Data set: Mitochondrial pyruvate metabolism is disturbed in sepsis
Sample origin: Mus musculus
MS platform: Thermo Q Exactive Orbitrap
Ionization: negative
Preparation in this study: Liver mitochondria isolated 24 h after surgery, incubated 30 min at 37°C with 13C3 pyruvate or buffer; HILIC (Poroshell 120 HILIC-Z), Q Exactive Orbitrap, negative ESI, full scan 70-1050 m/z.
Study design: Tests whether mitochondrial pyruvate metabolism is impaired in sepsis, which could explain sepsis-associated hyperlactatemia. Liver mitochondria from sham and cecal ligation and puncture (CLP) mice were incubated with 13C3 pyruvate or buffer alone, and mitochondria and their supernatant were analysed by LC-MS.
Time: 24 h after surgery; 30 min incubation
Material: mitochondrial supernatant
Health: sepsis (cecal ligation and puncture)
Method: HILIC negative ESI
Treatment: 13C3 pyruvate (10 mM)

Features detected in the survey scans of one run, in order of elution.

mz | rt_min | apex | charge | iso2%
238.217 | 26.54 | 6.6e5 | - | -
321.253 | 26.54 | 6.2e5 | - | -
259.181 | 26.54 | 5.2e5 | - | -
499.375 | 26.54 | 4.6e5 | - | -
251.152 | 26.54 | 4.5e5 | - | -
305.162 | 26.54 | 4.1e5 | - | -
328.211 | 26.55 | 4.4e6 | 1 | -
211.153 | 26.55 | 2.8e6 | - | -
278.175 | 26.55 | 2.1e6 | 1 | -
101.934 | 26.55 | 1.4e6 | - | -
345.013 | 26.55 | 1.1e6 | - | -
185.043 | 26.55 | 8.3e5 | - | -
251.050 | 26.55 | 7.9e5 | - | -
291.006 | 26.55 | 6.6e5 | - | -
117.925 | 26.55 | 4.8e5 | - | -
157.012 | 26.55 | 3.5e5 | - | -
595.506 | 26.55 | 3.3e5 | - | -
158.127 | 26.55 | 3.3e5 | - | -
127.001 | 26.56 | 5.6e6 | - | -
131.944 | 26.56 | 2.6e6 | - | -
308.146 | 26.56 | 1.6e6 | - | -
169.012 | 26.56 | 7.1e5 | - | -
413.264 | 26.56 | 5.1e5 | - | -
298.162 | 26.56 | 4.9e5 | - | -
303.003 | 26.56 | 4.3e5 | - | -
308.222 | 26.56 | 3.2e5 | - | -
317.019 | 26.56 | 3.1e5 | - | -
263.011 | 26.57 | 2.3e6 | - | -
209.004 | 26.57 | 1.2e6 | - | -
99.009 | 26.57 | 9.9e5 | - | -
380.254 | 26.57 | 9.0e5 | - | -
344.233 | 26.57 | 6.7e5 | - | -
209.137 | 26.57 | 4.2e5 | - | -
241.155 | 26.57 | 3.4e5 | - | -
270.243 | 26.57 | 3.2e5 | - | -
248.996 | 26.57 | 3.1e5 | - | -
305.022 | 26.58 | 5.1e6 | 1 | -
387.024 | 26.58 | 1.3e6 | - | -
277.027 | 26.58 | 6.7e5 | - | -
226.108 | 26.58 | 3.3e5 | - | -
316.248 | 26.59 | 1.5e6 | - | -
391.258 | 26.59 | 4.7e5 | - | -
390.149 | 26.59 | 3.8e5 | - | -
631.481 | 26.60 | 5.0e5 | - | -
232.170 | 26.60 | 3.4e5 | - | -
276.159 | 26.61 | 8.6e6 | 1 | -
328.222 | 26.61 | 1.0e6 | - | -
98.939 | 26.61 | 6.5e5 | - | -
435.247 | 26.61 | 5.9e5 | - | -
358.161 | 26.61 | 3.9e5 | - | -
241.191 | 26.62 | 6.6e5 | - | -
176.144 | 26.62 | 4.0e5 | - | -
350.270 | 26.63 | 6.0e5 | - | -
319.201 | 26.63 | 3.6e5 | - | -
451.280 | 26.63 | 3.3e5 | - | -
259.190 | 26.63 | 3.2e5 | - | -
320.221 | 26.64 | 9.7e5 | - | -
241.163 | 26.64 | 3.3e5 | - | -
396.238 | 26.64 | 3.1e5 | - | -
697.538 | 26.65 | 2.8e6 | 1 | 10
227.165 | 26.65 | 1.5e6 | - | -
629.464 | 26.65 | 1.2e6 | 1 | -
411.260 | 26.65 | 3.4e5 | - | -
349.267 | 26.66 | 6.0e6 | - | -
318.182 | 26.66 | 3.6e6 | - | -
208.134 | 26.66 | 2.8e6 | - | -
256.191 | 26.66 | 2.6e6 | 1 | -
575.418 | 26.66 | 1.4e6 | 1 | -
320.179 | 26.66 | 1.3e6 | - | -
256.227 | 26.66 | 8.4e5 | - | -
636.459 | 26.66 | 7.3e5 | - | -
702.517 | 26.66 | 7.1e5 | 1 | -
384.240 | 26.66 | 5.9e5 | - | -
480.216 | 26.66 | 5.9e5 | - | -
595.505 | 26.66 | 4.9e5 | - | -
563.407 | 26.66 | 4.1e5 | - | -
377.274 | 26.66 | 3.8e5 | - | -
386.237 | 26.66 | 3.4e5 | - | -
373.269 | 26.67 | 1.2e6 | - | -
356.242 | 26.67 | 7.7e5 | - | -
259.136 | 26.67 | 5.9e5 | - | -
340.247 | 26.67 | 3.8e5 | - | -
209.066 | 26.67 | 3.3e5 | - | -
355.258 | 26.68 | 4.2e6 | 1 | -
300.217 | 26.68 | 2.3e6 | 1 | -
325.200 | 26.68 | 8.9e5 | - | -
201.025 | 26.68 | 3.1e5 | - | -
307.209 | 26.68 | 9.4e5 | - | -
436.281 | 26.68 | 3.6e5 | - | -
655.480 | 26.68 | 3.5e5 | - | -
394.292 | 26.70 | 5.5e5 | - | -
430.268 | 26.70 | 3.0e5 | - | -
306.206 | 26.71 | 5.2e6 | - | -
267.215 | 26.71 | 8.1e5 | - | -
398.253 | 26.71 | 6.2e5 | - | -
222.149 | 26.72 | 1.8e6 | - | -
229.144 | 26.72 | 3.5e5 | - | -
117.925 | 26.72 | 3.3e5 | - | -
223.157 | 26.72 | 3.1e5 | - | -
128.108 | 26.73 | 2.5e6 | - | -
211.181 | 26.73 | 3.8e5 | - | -
102.932 | 26.74 | 3.6e5 | - | -
371.217 | 26.75 | 3.2e5 | - | -
343.249 | 26.75 | 3.0e5 | - | -
266.211 | 26.76 | 5.2e6 | - | -
342.299 | 26.76 | 4.1e6 | 1 | -
409.269 | 26.76 | 1.1e6 | - | -
163.061 | 26.76 | 3.2e5 | - | -
234.975 | 26.76 | 3.1e5 | - | -
358.221 | 26.77 | 2.6e6 | 1 | -
171.150 | 26.77 | 3.2e5 | - | -
382.222 | 26.78 | 5.0e5 | - | -
251.176 | 26.78 | 3.1e5 | - | -
200.165 | 26.79 | 1.8e6 | - | -
260.186 | 26.79 | 9.6e5 | - | -
380.242 | 26.79 | 5.6e5 | - | -
373.233 | 26.79 | 5.1e5 | - | -
525.354 | 26.79 | 4.9e5 | - | -
331.222 | 26.79 | 3.3e5 | - | -
327.235 | 26.80 | 1.5e6 | - | -
374.217 | 26.80 | 4.9e5 | - | -
200.093 | 26.80 | 3.2e5 | - | -
319.195 | 26.82 | 5.0e5 | - | -
270.134 | 26.82 | 3.2e5 | - | -
317.198 | 26.83 | 1.3e6 | - | -
423.249 | 26.83 | 3.2e5 | - | -
224.165 | 26.84 | 7.8e6 | 1 | -
302.188 | 26.84 | 6.4e5 | - | -
425.264 | 26.84 | 4.3e5 | - | -
292.154 | 26.84 | 3.5e5 | - | -
326.232 | 26.85 | 7.8e6 | - | -
356.206 | 26.85 | 2.4e6 | 1 | -
295.238 | 26.85 | 1.4e6 | 1 | -
117.919 | 26.85 | 1.4e6 | - | -
423.321 | 26.85 | 6.4e5 | - | -
271.202 | 26.85 | 4.9e5 | - | -
511.375 | 26.85 | 4.0e5 | - | -
241.155 | 26.85 | 3.4e5 | - | -
156.991 | 26.85 | 3.3e5 | - | -
158.127 | 26.86 | 1.8e6 | - | -
379.222 | 26.86 | 5.4e5 | - | -
508.375 | 26.86 | 3.6e5 | - | -
213.149 | 26.86 | 3.5e5 | - | -
352.211 | 26.87 | 5.4e5 | - | -
428.312 | 26.87 | 3.1e5 | - | -
401.264 | 26.88 | 3.3e5 | - | -
156.067 | 26.88 | 3.1e5 | - | -
125.097 | 26.89 | 1.5e6 | - | -
357.274 | 26.89 | 1.1e6 | - | -
334.177 | 26.89 | 6.9e5 | - | -
313.212 | 26.90 | 1.9e6 | - | -
249.149 | 26.90 | 3.8e5 | - | -
372.237 | 26.90 | 1.5e6 | 1 | -
324.216 | 26.90 | 1.2e6 | - | -
293.186 | 26.91 | 1.4e6 | - | -
263.164 | 26.91 | 3.7e5 | - | -
351.235 | 26.92 | 3.1e5 | - | -
265.180 | 26.93 | 1.3e6 | 1 | -
262.180 | 26.93 | 9.6e5 | - | -
366.227 | 26.93 | 7.3e5 | - | -
371.245 | 26.93 | 3.4e5 | - | -
314.215 | 26.93 | 3.3e5 | - | -
275.185 | 26.94 | 1.4e6 | - | -
209.165 | 26.94 | 5.6e5 | - | -
397.233 | 26.94 | 3.3e5 | - | -
290.196 | 26.96 | 1.5e6 | 1 | -
355.295 | 26.96 | 4.4e5 | - | -
370.241 | 26.96 | 3.9e5 | - | -
650.475 | 26.97 | 1.1e6 | 1 | -
716.532 | 26.97 | 9.1e5 | 1 | -
666.469 | 26.97 | 5.9e5 | - | -
652.491 | 26.97 | 5.5e5 | - | -
86.061 | 26.97 | 3.2e5 | - | -
450.266 | 26.98 | 9.2e5 | - | -
367.277 | 26.98 | 3.3e5 | - | -
531.266 | 26.99 | 3.9e5 | - | -
435.247 | 26.99 | 3.4e5 | - | -
735.526 | 27.00 | 3.1e6 | 1 | -
757.508 | 27.00 | 8.6e5 | 1 | -
403.236 | 27.00 | 4.3e5 | - | -
401.337 | 27.00 | 3.9e5 | - | -
769.397 | 27.00 | 3.4e5 | - | -
274.201 | 27.00 | 3.0e5 | - | -
368.257 | 27.01 | 1.4e6 | - | -
467.185 | 27.01 | 1.4e6 | - | -
677.485 | 27.01 | 1.3e6 | 1 | -
430.255 | 27.01 | 6.6e5 | - | -
463.247 | 27.01 | 4.6e5 | - | -
297.253 | 27.01 | 3.4e5 | - | -
449.262 | 27.02 | 3.9e6 | - | -
128.108 | 27.02 | 1.3e6 | - | -
310.220 | 27.02 | 8.0e5 | - | -
594.412 | 27.02 | 3.8e5 | - | -
396.274 | 27.02 | 3.1e5 | - | -
128.108 | 27.03 | 1.9e6 | - | -
367.274 | 27.05 | 4.7e5 | - | -
699.534 | 27.05 | 3.7e5 | - | -
220.134 | 27.06 | 7.9e5 | - | -
367.268 | 27.06 | 7.0e5 | - | -
285.217 | 27.06 | 6.0e5 | - | -
345.193 | 27.06 | 3.3e5 | - | -
737.532 | 27.06 | 3.2e5 | - | -
246.190 | 27.06 | 3.1e5 | - | -
339.299 | 27.07 | 8.0e6 | - | -
309.217 | 27.07 | 4.1e6 | - | -
278.175 | 27.07 | 3.5e6 | 1 | 14
375.277 | 27.07 | 1.5e6 | 1 | 31
169.087 | 27.07 | 1.1e6 | - | -
707.568 | 27.07 | 9.4e5 | 1 | -
169.123 | 27.07 | 7.8e5 | - | -
717.516 | 27.07 | 5.0e5 | - | -
663.469 | 27.07 | 4.1e5 | - | -
274.165 | 27.07 | 3.6e5 | - | -
427.353 | 27.07 | 3.3e5 | - | -
245.186 | 27.09 | 2.3e6 | - | -
252.196 | 27.10 | 1.5e6 | - | -
339.263 | 27.10 | 8.9e5 | - | -
566.454 | 27.10 | 3.3e5 | - | -
371.290 | 27.10 | 3.3e5 | - | -
340.303 | 27.11 | 1.6e6 | - | -
212.202 | 27.11 | 5.8e5 | - | -
648.459 | 27.11 | 4.3e5 | - | -
415.316 | 27.12 | 6.3e5 | - | -
401.328 | 27.12 | 5.9e5 | - | -
481.347 | 27.12 | 4.5e5 | - | -
305.207 | 27.12 | 4.4e5 | - | -
662.474 | 27.12 | 4.3e5 | - | -
395.290 | 27.12 | 2.6e6 | - | -
385.225 | 27.12 | 3.1e5 | - | -
349.247 | 27.13 | 5.6e6 | 1 | -
405.275 | 27.13 | 5.0e5 | - | -
326.314 | 27.13 | 4.0e5 | - | -
411.249 | 27.14 | 3.7e5 | - | -
234.975 | 27.14 | 3.5e5 | - | -
98.025 | 27.14 | 3.3e5 | - | -
295.201 | 27.15 | 3.5e6 | 1 | -
237.136 | 27.15 | 2.9e6 | 1 | -
399.285 | 27.15 | 1.9e6 | - | -
168.103 | 27.15 | 8.4e5 | - | -
386.253 | 27.15 | 6.6e5 | - | -
469.364 | 27.15 | 3.5e5 | - | -
666.615 | 27.16 | 9.4e5 | - | -
293.222 | 27.16 | 7.5e5 | - | -
607.506 | 27.16 | 4.3e5 | - | -
386.326 | 27.16 | 3.7e5 | - | -
355.230 | 27.17 | 3.0e6 | - | -
366.300 | 27.17 | 6.9e5 | - | -
490.312 | 27.17 | 3.2e5 | - | -
207.150 | 27.17 | 3.2e5 | - | -
408.308 | 27.18 | 2.7e6 | - | -
396.293 | 27.18 | 7.0e5 | - | -
436.309 | 27.18 | 6.7e5 | - | -
181.123 | 27.18 | 5.8e5 | - | -
281.186 | 27.18 | 4.1e5 | - | -
395.327 | 27.18 | 4.1e5 | - | -
100.040 | 27.18 | 3.9e5 | - | -
341.170 | 27.18 | 3.2e5 | - | -
387.212 | 27.18 | 3.2e5 | - | -
396.274 | 27.18 | 3.1e5 | - | -
251.152 | 27.19 | 3.9e6 | 1 | -
480.344 | 27.19 | 1.4e6 | - | -
194.082 | 27.19 | 3.7e5 | - | -
653.620 | 27.20 | 8.3e5 | - | -
667.618 | 27.20 | 5.3e5 | - | -
375.200 | 27.20 | 3.7e5 | - | -
72.993 | 27.20 | 3.4e5 | - | -
334.237 | 27.21 | 4.9e6 | 1 | -
316.211 | 27.21 | 9.2e5 | - | -
422.293 | 27.21 | 8.8e5 | - | -
330.182 | 27.21 | 8.6e5 | - | -
315.227 | 27.21 | 7.5e5 | - | -
409.311 | 27.21 | 6.5e5 | - | -
400.288 | 27.21 | 4.8e5 | - | -
597.521 | 27.21 | 3.8e5 | - | -
372.310 | 27.21 | 3.5e5 | - | -
435.285 | 27.22 | 2.1e6 | 1 | -
414.369 | 27.22 | 1.3e6 | 1 | -
327.191 | 27.22 | 9.2e5 | - | -
621.521 | 27.22 | 7.1e5 | - | -
326.296 | 27.23 | 5.5e5 | - | -
396.238 | 27.23 | 3.5e5 | - | -
330.246 | 27.24 | 5.4e5 | - | -
258.170 | 27.24 | 3.4e5 | - | -
326.315 | 27.25 | 5.9e5 | - | -
654.623 | 27.25 | 3.6e5 | - | -
325.157 | 27.26 | 5.9e5 | - | -
290.175 | 27.26 | 4.7e5 | - | -
323.185 | 27.26 | 4.7e5 | - | -
447.133 | 27.26 | 4.4e5 | - | -
340.247 | 27.26 | 3.3e5 | - | -
227.212 | 27.27 | 9.7e5 | - | -
570.485 | 27.27 | 8.4e5 | 1 | -
278.211 | 27.27 | 5.0e5 | - | -
340.178 | 27.27 | 5.0e5 | - | -
364.258 | 27.27 | 4.0e5 | - | -
124.040 | 27.27 | 3.5e5 | - | -
557.490 | 27.28 | 9.1e5 | 1 | -
525.391 | 27.28 | 8.0e5 | - | -
378.227 | 27.29 | 4.5e5 | - | -
267.207 | 27.29 | 4.5e5 | - | -
312.178 | 27.30 | 3.9e6 | 1 | -
329.243 | 27.30 | 2.9e6 | - | -
394.270 | 27.30 | 1.3e6 | 1 | -
326.163 | 27.30 | 5.6e5 | - | -
335.232 | 27.30 | 3.4e5 | - | -
397.306 | 27.31 | 2.0e6 | 1 | -
299.233 | 27.31 | 2.0e6 | - | -
252.160 | 27.31 | 1.8e6 | - | -
337.284 | 27.31 | 1.8e6 | 1 | -
609.521 | 27.31 | 9.3e5 | 1 | -
387.248 | 27.31 | 7.8e5 | - | -
310.212 | 27.31 | 4.8e5 | - | -
373.261 | 27.31 | 4.5e5 | - | -
136.077 | 27.31 | 4.1e5 | - | -
225.168 | 27.31 | 3.6e5 | - | -
389.300 | 27.31 | 3.4e5 | - | -
265.191 | 27.31 | 3.2e5 | - | -
394.181 | 27.32 | 4.9e5 | - | -
313.201 | 27.32 | 4.5e5 | - | -
283.201 | 27.32 | 4.2e5 | - | -
320.179 | 27.32 | 3.9e5 | - | -
461.358 | 27.32 | 3.7e5 | - | -
481.328 | 27.32 | 3.5e5 | - | -
270.206 | 27.33 | 7.2e6 | 1 | -
234.149 | 27.33 | 8.4e5 | - | -
433.270 | 27.33 | 4.1e5 | - | -
265.199 | 27.33 | 3.4e5 | - | -
499.374 | 27.33 | 3.4e5 | - | -
200.093 | 27.33 | 3.2e5 | - | -
540.438 | 27.33 | 3.2e5 | - | -
330.227 | 27.34 | 4.4e6 | 1 | -
126.129 | 27.34 | 2.5e6 | - | -
300.236 | 27.34 | 3.6e5 | - | -
251.176 | 27.34 | 9.7e5 | - | -
224.201 | 27.34 | 7.1e5 | - | -
302.232 | 27.35 | 3.0e5 | - | -
513.391 | 27.36 | 1.4e6 | 1 | -
501.390 | 27.36 | 6.4e5 | - | -
306.183 | 27.36 | 5.2e5 | - | -
437.265 | 27.36 | 4.1e5 | - | -
416.264 | 27.36 | 3.1e5 | - | -
511.375 | 27.37 | 6.9e5 | - | -
253.180 | 27.39 | 3.7e5 | - | -
370.241 | 27.39 | 3.6e5 | - | -
248.165 | 27.40 | 4.4e5 | - | -
184.061 | 27.40 | 4.0e5 | - | -
270.134 | 27.40 | 3.1e5 | - | -
329.206 | 27.41 | 1.4e6 | - | -
369.238 | 27.42 | 1.7e6 | - | -
509.359 | 27.42 | 7.3e5 | - | -
494.396 | 27.42 | 4.0e5 | - | -
377.243 | 27.42 | 3.4e5 | - | -
394.331 | 27.42 | 3.4e5 | - | -
338.196 | 27.42 | 3.1e5 | - | -
277.180 | 27.43 | 2.4e6 | - | -
419.290 | 27.43 | 1.1e6 | 1 | -
362.279 | 27.43 | 1.0e6 | - | -
325.248 | 27.43 | 6.6e5 | - | -
401.337 | 27.43 | 3.2e5 | - | -
237.116 | 27.44 | 7.3e5 | - | -
271.191 | 27.44 | 3.8e5 | - | -
444.307 | 27.44 | 3.1e5 | - | -
194.155 | 27.45 | 5.3e5 | - | -
373.269 | 27.45 | 5.1e5 | - | -
294.217 | 27.46 | 5.1e5 | - | -
354.282 | 27.46 | 3.1e5 | - | -
332.269 | 27.47 | 9.0e5 | - | -
316.167 | 27.47 | 7.1e5 | - | -
278.183 | 27.47 | 4.5e5 | - | -
401.264 | 27.47 | 4.0e5 | - | -
315.199 | 27.47 | 3.2e5 | - | -
142.095 | 27.47 | 3.1e5 | - | -
283.190 | 27.48 | 5.4e5 | - | -
507.344 | 27.48 | 4.3e5 | - | -
395.243 | 27.49 | 3.3e5 | - | -
307.238 | 27.49 | 3.1e5 | - | -
331.237 | 27.50 | 6.6e5 | - | -
389.256 | 27.50 | 4.3e5 | - | -
292.154 | 27.50 | 3.2e5 | - | -
287.222 | 27.51 | 7.1e5 | - | -
361.247 | 27.51 | 3.8e5 | - | -
254.212 | 27.52 | 1.7e6 | - | -
495.307 | 27.52 | 3.2e5 | - | -
410.253 | 27.53 | 6.5e5 | - | -
352.156 | 27.53 | 3.8e5 | - | -
439.317 | 27.53 | 3.6e5 | - | -
292.227 | 27.53 | 3.2e5 | - | -
167.071 | 27.55 | 6.1e5 | - | -
453.369 | 27.56 | 7.5e6 | 1 | -
429.324 | 27.56 | 8.1e5 | - | -
293.186 | 27.56 | 3.3e5 | - | -
393.347 | 27.57 | 7.2e6 | 1 | -
313.248 | 27.57 | 1.2e6 | - | -
328.248 | 27.57 | 1.2e6 | - | -
451.280 | 27.57 | 6.7e5 | - | -
346.233 | 27.57 | 5.2e5 | - | -
296.185 | 27.57 | 3.6e6 | - | -
251.147 | 27.57 | 6.4e5 | - | -
536.407 | 27.57 | 5.1e5 | - | -
455.312 | 27.57 | 4.7e5 | - | -
